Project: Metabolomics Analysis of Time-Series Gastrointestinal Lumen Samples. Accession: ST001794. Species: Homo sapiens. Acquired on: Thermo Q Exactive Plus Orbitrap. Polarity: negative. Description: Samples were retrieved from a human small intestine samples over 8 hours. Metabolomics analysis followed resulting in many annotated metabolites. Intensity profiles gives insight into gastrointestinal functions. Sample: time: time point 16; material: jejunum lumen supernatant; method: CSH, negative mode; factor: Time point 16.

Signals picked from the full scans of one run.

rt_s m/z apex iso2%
552 159.101 1.1e5 -
553 212.048 1.5e5 -
553 322.948 1.4e5 -
554 141.022 2.1e5 -
554 213.089 1.7e5 -
554 508.935 1.7e5 -
554 398.986 1.6e5 -
554 363.256 1.2e5 -
555 286.111 1.6e5 -
555 159.977 9.5e4 -
555 382.914 1.7e5 -
555 212.134 7.9e5 -
555 141.009 1.8e5 -
555 394.287 1.5e5 -
556 286.911 1.6e5 -
556 334.106 1.3e5 -
556 227.201 1.5e5 -
556 215.081 1.2e5 -
557 233.923 1.8e5 -
557 300.911 1.3e5 -
557 156.980 1.3e5 -
558 141.045 2.4e5 -
558 137.026 2.8e5 -
559 316.983 1.6e5 -
560 212.127 8.6e5 -
560 212.052 1.7e5 -
560 212.106 1.3e5 -
560 278.938 1.3e5 -
561 239.095 1.4e5 -
561 388.028 1.2e5 -
561 404.896 1.4e5 -
561 370.867 1.4e5 -
562 155.000 8.9e5 -
562 140.984 2.7e5 -
562 363.256 1.2e5 -
563 139.005 4.0e5 -
563 141.021 2.1e5 -
564 212.048 2.3e5 -
564 213.020 1.6e5 -
564 212.052 2.8e5 -
